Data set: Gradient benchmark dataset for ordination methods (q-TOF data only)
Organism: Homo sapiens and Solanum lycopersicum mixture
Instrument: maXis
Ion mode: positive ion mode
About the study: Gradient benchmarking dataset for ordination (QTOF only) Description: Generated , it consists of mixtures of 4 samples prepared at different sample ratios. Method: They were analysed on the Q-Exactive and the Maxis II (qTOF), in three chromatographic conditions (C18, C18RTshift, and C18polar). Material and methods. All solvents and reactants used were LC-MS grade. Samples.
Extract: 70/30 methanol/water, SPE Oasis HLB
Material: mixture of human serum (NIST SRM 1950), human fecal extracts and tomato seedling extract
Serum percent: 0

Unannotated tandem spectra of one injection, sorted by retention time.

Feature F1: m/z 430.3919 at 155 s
strong (>30%): 128.071 161.134 255.209 273.221
medium (5-30%): 100.075 110.056 129.076 133.105 140.109 145.055 156.100 163.112 171.112 175.150 269.187 274.218 276.997 287.207 412.321 412.354 414.348 428.308

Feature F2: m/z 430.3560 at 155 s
strong (>30%): 128.070 255.209
medium (5-30%): 100.074 107.085 110.056 122.101 129.074 133.102 137.059 140.112 145.105 147.121 156.101 161.132 273.222 274.221 412.327
weak (<5%): 146.064 147.069 157.081 162.135 165.130

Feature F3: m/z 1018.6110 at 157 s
strong (>30%): 127.038 129.054 155.071 255.212 273.219 274.218 398.356 405.159 416.354 417.348 497.153 578.411 1016.538
medium (5-30%): 688.246 840.184

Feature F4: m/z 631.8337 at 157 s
strong (>30%): 207.065 416.353
medium (5-30%): 97.029 124.113 126.126 133.049 133.102 145.045 147.043 161.134 175.041 208.071 255.216 271.056 329.081 417.355 479.131 560.231 578.396 622.790 623.296 623.788

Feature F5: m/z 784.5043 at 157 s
strong (>30%): 207.066 255.212 325.106
medium (5-30%): 114.089 161.129 201.055 208.069 256.210 293.078 325.075 326.110 351.087 369.120 416.352 462.193 641.335 642.332 766.455 767.451
weak (<5%): 102.055 273.221 488.165

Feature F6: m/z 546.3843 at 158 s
strong (>30%): 110.070 156.077 510.332 528.343
medium (5-30%): 157.079 319.243 337.253 446.318 492.323 493.323 511.332 529.345
weak (<5%): 229.156 338.258

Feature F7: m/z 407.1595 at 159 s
strong (>30%): 286.027
medium (5-30%): 258.031 260.033 287.030 288.024 318.054
weak (<5%): 289.029 320.053

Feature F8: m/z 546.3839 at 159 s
strong (>30%): 110.071 156.077 492.323 510.333
medium (5-30%): 337.256 446.309 493.324 511.341 528.346 529.346
weak (<5%): 157.078

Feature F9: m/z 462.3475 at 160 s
strong (>30%): 273.184 301.180 444.308
medium (5-30%): 114.087 124.111 126.128 130.064 195.115 197.135 237.167 255.175 255.211 274.192 274.220 282.177 283.172 284.177 302.189 319.189 396.288 445.285 445.318

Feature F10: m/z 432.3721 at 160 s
strong (>30%): 273.221 414.338
medium (5-30%): 121.066 135.118 140.108 145.103 147.116 149.095 149.129 151.117 161.130 162.135 255.210 256.211 271.211 274.229 296.160 385.307 415.339 416.337 430.332
weak (<5%): 324.156

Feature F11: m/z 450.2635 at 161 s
strong (>30%): 325.154 430.331
medium (5-30%): 128.070 310.127 326.158 429.317 431.335 448.341
weak (<5%): 251.119 432.339

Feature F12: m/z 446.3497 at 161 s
strong (>30%): 428.313 430.331
medium (5-30%): 128.071 161.133 273.221 325.156 429.318 431.336
weak (<5%): 255.212

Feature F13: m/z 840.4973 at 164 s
strong (>30%): 155.058 173.099 177.052 180.101 193.052 203.023 209.060 275.007 275.182 314.134 323.112 326.150 329.106 493.193 614.230

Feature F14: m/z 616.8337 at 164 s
strong (>30%): 97.030 177.053 339.216 393.972 417.360 540.011 558.020
medium (5-30%): 147.047 156.036 213.162 236.107 255.217 272.095 305.140 416.356 427.027 440.314 458.005 475.996 477.981 479.120 614.283

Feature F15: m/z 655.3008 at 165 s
strong (>30%): 201.056 323.094
medium (5-30%): 121.064 151.076 177.056 202.058 231.066 282.095 293.082 297.116 321.076 322.081 324.095 351.089 353.101 354.097 394.140 460.177 488.165 490.184 491.192 518.181

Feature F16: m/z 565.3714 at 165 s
strong (>30%): 315.171 422.248 441.259
medium (5-30%): 133.064 151.043 177.056 181.048 187.087 255.147 256.151 271.172 287.177 299.176 316.174 404.214 412.261 423.244 424.247 440.253 547.321 549.326 565.367

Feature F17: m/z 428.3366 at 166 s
strong (>30%): 128.071 145.028 177.056 271.207
medium (5-30%): 112.072 121.100 129.071 147.111 156.086 161.131 183.082 214.958 215.105 223.081 267.177 273.225 314.117 408.255 409.299 410.300 426.513

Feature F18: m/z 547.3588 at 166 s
strong (>30%): 272.151 297.160 298.169 422.244
medium (5-30%): 271.144 273.154 299.173 423.247
weak (<5%): 225.139 420.225

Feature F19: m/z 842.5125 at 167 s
strong (>30%): 114.096 123.046 215.143 296.105 311.122 337.107 430.338 475.143 554.234 583.168 756.218 813.383 840.438

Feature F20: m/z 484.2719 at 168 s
strong (>30%): 331.165 359.161 360.165
medium (5-30%): 152.070 178.088 180.102 194.083 271.145 313.148 331.119 332.169 341.147 361.159 383.358
weak (<5%): 179.085 180.061 272.142 319.138 329.140 330.150 350.130

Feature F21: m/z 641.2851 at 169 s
strong (>30%): 307.097 325.108 351.087
medium (5-30%): 121.064 201.056 265.086 293.081 308.100 323.095 326.112 352.089 380.115 460.173 462.192 602.026
weak (<5%): 177.056 297.116 488.168

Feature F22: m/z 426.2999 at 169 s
strong (>30%): 301.191
medium (5-30%): 180.103 272.157 300.184 302.193
weak (<5%): 126.083 178.087

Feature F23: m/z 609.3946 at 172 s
strong (>30%): 359.197 484.279 485.282
medium (5-30%): 126.090 180.103 303.049 360.202 482.145 484.162 484.225 486.289
weak (<5%): 166.086 303.162 358.187 361.199 473.151 606.217 607.337

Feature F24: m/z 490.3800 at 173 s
strong (>30%): 161.132 255.211 273.221
medium (5-30%): 135.080 147.080 147.117 149.096 162.136 256.214 274.224 383.294 395.289 412.322 413.323 443.317 444.318
weak (<5%): 145.100 161.097

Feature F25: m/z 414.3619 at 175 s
strong (>30%): 112.072 119.085 145.103 161.132 255.210 269.103 273.221 337.207 398.338 412.324
medium (5-30%): 126.039 147.115 182.103 214.137 248.102 273.036 385.184 399.349

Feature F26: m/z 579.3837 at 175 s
strong (>30%): 255.210 422.242 423.249 424.263 436.173
medium (5-30%): 147.116 163.042 239.107 256.214 298.165 299.176 300.185 394.220 408.230 425.260 437.177 454.180 547.324 548.334 549.346 560.402 577.406

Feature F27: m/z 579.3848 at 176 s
strong (>30%): 422.243 423.248 424.257 547.319
medium (5-30%): 111.061 161.134 255.214 256.216 273.201 298.164 299.178 300.183 329.167 394.214 395.214 425.261 436.173 437.171 454.187 548.328 560.411 577.336

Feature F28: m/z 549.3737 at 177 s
strong (>30%): 301.191 424.260 426.274
medium (5-30%): 166.087 299.176 300.183 302.194 425.264 427.279

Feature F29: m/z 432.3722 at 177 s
strong (>30%): 414.337
medium (5-30%): 112.075 161.133 273.222 415.339

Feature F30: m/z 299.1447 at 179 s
strong (>30%): 107.048 133.064
medium (5-30%): 105.073 107.085 108.055 110.058 121.066 134.061 145.065 146.072 159.082 161.062 174.067 189.105 220.097 223.062 226.139 244.976 245.093 248.078 257.259 263.106

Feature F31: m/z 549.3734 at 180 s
strong (>30%): 299.176 300.183
medium (5-30%): 301.187 424.260 425.267 426.271

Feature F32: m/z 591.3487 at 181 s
strong (>30%): 299.140 466.235 467.238
medium (5-30%): 300.144
weak (<5%): 468.241

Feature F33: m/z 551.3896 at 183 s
strong (>30%): 301.192 426.276
medium (5-30%): 300.185 302.195 427.279

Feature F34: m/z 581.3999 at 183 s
strong (>30%): 300.183 424.259 425.266 549.344
medium (5-30%): 243.151 257.168 263.075 285.160 287.175 299.179 301.189 394.213 406.250 422.241 423.253 547.329 548.341 550.352 551.359 578.407 579.413
weak (<5%): 255.210

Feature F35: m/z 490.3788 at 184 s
strong (>30%): 273.222 430.332
medium (5-30%): 161.132 255.211 274.225 383.295 384.298 412.321 413.324 431.335 472.343
weak (<5%): 121.065 161.096 165.091 178.123 473.346

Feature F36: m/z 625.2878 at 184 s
strong (>30%): 622.029 623.033
medium (5-30%): 325.108 477.992 540.006 558.017
weak (<5%): 351.086 541.011

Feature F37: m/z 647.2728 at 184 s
strong (>30%): 95.048 180.102 183.070 255.112 329.163 339.154 339.228 369.140 382.174 401.189 428.121 468.131 484.175 540.018 587.240 631.201 645.340

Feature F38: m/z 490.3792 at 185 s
strong (>30%): 273.222 383.295 412.321 430.332
medium (5-30%): 121.064 161.096 161.133 165.091 178.123 255.211 274.225 384.298 413.324 431.335 472.342 473.346
weak (<5%): 256.215 432.338

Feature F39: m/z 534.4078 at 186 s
strong (>30%): 299.237 456.346 474.357
medium (5-30%): 147.118 161.131 165.092 178.123 255.213 281.225 300.241 317.247 318.253 427.319 428.324 438.333 457.351 475.363 516.371 517.379
weak (<5%): 100.073 182.117 445.343

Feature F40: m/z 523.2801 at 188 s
strong (>30%): 107.086 157.101 159.094 177.051 191.177 192.101 194.083 207.102 213.168 215.147 241.112 259.081 275.089 287.141 288.121 311.135 317.045 331.097 361.189

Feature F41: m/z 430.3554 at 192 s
strong (>30%): 412.323 414.338
medium (5-30%): 112.076 161.132 271.205 413.327 415.345

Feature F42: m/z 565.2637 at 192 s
strong (>30%): 265.086 291.067
medium (5-30%): 121.066 219.081 237.091 247.077 248.082 263.072 266.089 292.070 402.169
weak (<5%): 171.044 403.175

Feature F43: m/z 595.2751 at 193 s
strong (>30%): 277.089 295.098
medium (5-30%): 121.066 147.044 161.062 175.037 180.104 201.056 235.075 242.115 263.071 267.099 269.116 293.081 296.102 303.176 321.081 322.082 432.196 458.159 470.263 593.340

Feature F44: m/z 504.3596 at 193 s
strong (>30%): 255.216 273.221 444.312
medium (5-30%): 93.069 147.119 149.095 161.133 177.055 179.071 192.101 193.084 199.147 210.117 256.215 274.222 275.230 415.286 416.291 426.319 445.315 486.322 487.319

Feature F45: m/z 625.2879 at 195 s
strong (>30%): 325.108 351.087 622.029 623.032
medium (5-30%): 201.055 265.087 293.082 307.097 326.111 352.090 462.192 477.991 540.007 558.017
weak (<5%): 308.099 323.092 541.008

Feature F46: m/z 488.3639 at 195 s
strong (>30%): 271.206 410.305 428.316
medium (5-30%): 149.097 161.095 161.133 165.087 272.208 273.226 381.278 382.287 411.307 429.317 430.330 470.324 471.328
weak (<5%): 121.065 135.084 147.079 162.139 253.195 383.300

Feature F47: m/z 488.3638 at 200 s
strong (>30%): 271.206 381.280 410.306 428.316
medium (5-30%): 121.064 161.096 161.132 272.210 382.282 411.308 429.319 430.329 470.327
weak (<5%): 165.092 273.219

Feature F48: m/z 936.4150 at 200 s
strong (>30%): 634.205 771.291 772.287 799.289 800.285
medium (5-30%): 164.072 185.064 347.090 349.113 375.087 471.148 497.126 512.169 538.148 539.151 608.224 609.228 634.146 635.217 675.233 773.306 801.309

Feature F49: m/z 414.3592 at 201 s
strong (>30%): 253.195 271.207 396.327
medium (5-30%): 107.085 109.100 114.090 121.101 124.111 126.127 133.101 145.099 147.117 151.111 157.102 159.117 171.115 175.112 197.134 254.200 272.209 397.330 412.324

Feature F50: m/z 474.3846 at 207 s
strong (>30%): 273.221 414.336
medium (5-30%): 149.097 161.133 163.112 255.209 274.224 385.311 386.316 396.327 397.322 415.339 456.348
weak (<5%): 131.086 147.115 162.135 416.342

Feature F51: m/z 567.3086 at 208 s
strong (>30%): 180.102
medium (5-30%): 105.065 121.060 130.070 177.129 181.112 185.059 203.047 203.156 249.121 250.178 251.178 257.176 259.079 313.106 405.226 409.230 412.317 430.332 497.193

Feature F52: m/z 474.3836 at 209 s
strong (>30%): 255.210 273.221 414.336
medium (5-30%): 131.085 147.116 149.096 161.132 162.133 163.111 256.213 274.224 385.309 386.311 396.326 415.340 456.347
weak (<5%): 140.106 397.322 416.343

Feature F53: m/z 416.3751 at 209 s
strong (>30%): 161.132 255.211 273.222 398.342
medium (5-30%): 114.091 124.111 126.127 135.116 145.101 147.116 159.117 162.136 163.112 173.132 256.215 274.226 399.344
weak (<5%): 107.085 121.101 133.101 199.149 215.178

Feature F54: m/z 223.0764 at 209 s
strong (>30%): 169.036 191.000 207.032 209.012
medium (5-30%): 151.026 155.020 170.038 171.013 189.023 192.002 192.994 196.976 208.035 210.012 211.009 214.988 217.004 218.989
weak (<5%): 118.998 177.958 190.017

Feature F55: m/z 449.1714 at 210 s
strong (>30%): 337.024 393.089
medium (5-30%): 119.087 145.097 163.018 169.073 182.113 203.170 251.182 260.993 271.203 286.027 288.028 294.089 318.050 338.027 379.302 394.095 397.312
weak (<5%): 124.047 131.087 330.171

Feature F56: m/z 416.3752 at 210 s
strong (>30%): 161.132 255.211 273.222 398.342
medium (5-30%): 107.085 114.091 124.112 126.127 133.101 135.116 145.101 147.117 159.116 162.136 163.112 173.132 256.215 274.225 399.344
weak (<5%): 121.100 199.149 215.180

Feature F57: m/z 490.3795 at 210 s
strong (>30%): 255.211 273.222 383.295 412.320 430.331
medium (5-30%): 121.064 161.097 161.132 165.092 178.123 256.215 274.224 384.298 413.324 431.335 472.343 473.347
weak (<5%): 147.116 401.306 432.338

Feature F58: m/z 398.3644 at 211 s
strong (>30%): 398.342

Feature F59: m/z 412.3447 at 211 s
strong (>30%): 149.133 161.134 269.192 394.311 395.311
medium (5-30%): 95.084 107.049 107.085 114.091 124.113 126.127 133.063 147.081 147.116 150.132 159.078 173.098 175.114 255.213 270.198 273.221 398.341

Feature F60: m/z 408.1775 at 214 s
strong (>30%): 263.083
medium (5-30%): 206.083 264.083 281.091 309.085

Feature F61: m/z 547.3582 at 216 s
strong (>30%): 255.150 422.243 423.247
medium (5-30%): 256.153

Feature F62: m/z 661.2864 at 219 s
strong (>30%): 619.241 620.242
medium (5-30%): 559.219 560.219 561.228 587.218 588.219 621.241
weak (<5%): 622.243

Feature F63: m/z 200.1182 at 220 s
strong (>30%): 109.052
medium (5-30%): 106.064 108.043 110.055 131.973 155.073 167.075 174.977 183.063 185.081
weak (<5%): 96.939 180.081
